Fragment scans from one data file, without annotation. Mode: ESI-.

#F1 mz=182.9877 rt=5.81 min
(153.0049 4) (140.1156 5)
(139.1116 100) (123.0804 5)
(112.9848 81) (101.0233 3)
(97.0646 11) (85.0646 8)
(83.0494 4) (68.9944 48)

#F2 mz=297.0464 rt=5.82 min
(297.0468 80) (282.9957 7)
(282.0174 4) (281.0133 30)
(265.9828 8) (264.9841 60)
(223.0288 5) (150.0095 6)
(149.0088 100) (78.9577 8)

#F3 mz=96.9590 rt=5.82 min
(96.9589 25) (78.9577 100)

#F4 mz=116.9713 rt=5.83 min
(100.9252 5) (99.9247 100)

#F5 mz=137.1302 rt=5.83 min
(137.1303 100) (109.0280 2)
(108.0207 23) (99.9249 7)
(94.0291 3) (93.0338 34)
(91.0414 2) (78.9578 6)

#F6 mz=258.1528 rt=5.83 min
(221.8403 100) (219.8457 48)
(117.9268 17) (116.9272 36)
(96.9683 21) (83.0487 22)
(80.9641 32) (79.9563 20)
(78.9579 25) (59.0129 50)

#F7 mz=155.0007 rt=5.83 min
(136.9168 7) (111.0806 3)
(111.0439 3) (96.9682 58)
(78.9578 31) (59.0127 100)

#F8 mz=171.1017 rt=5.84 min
(171.1028 100) (153.0902 2)
(136.8620 1) (127.1112 7)
(127.0758 3) (125.0955 3)
(115.9196 2) (99.9248 3)
(89.0231 19) (78.9578 2)

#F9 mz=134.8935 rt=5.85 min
(134.8927 100) (107.0485 2)
(107.0355 4) (99.9246 3)
(93.0275 1) (92.0238 29)

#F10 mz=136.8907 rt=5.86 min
(136.8909 100) (109.0280 1)
(108.0207 5) (100.9252 1)
(99.9248 3) (94.0291 1)
(93.0338 12) (93.0270 2)
(92.0247 1) (78.9578 2)

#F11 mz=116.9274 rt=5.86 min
(116.9270 100) (100.9253 1)
(99.9248 14)

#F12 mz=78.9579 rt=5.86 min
(78.9577 100) (63.9616 1)

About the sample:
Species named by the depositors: Rattus norvegicus
Mass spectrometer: Thermo Q Exactive HF-X Orbitrap
Method: negative ion mode, reversed phase HSS T3
Sample: material: Rat H9C2 cell line; chromatography: Reversed phase; ACQUITY UPLC HSS T3 (100 x 2.1mm,1.8um)
Dataset: The metabolic effects of succinylation and desuccinylation of HADHB at lysine 292
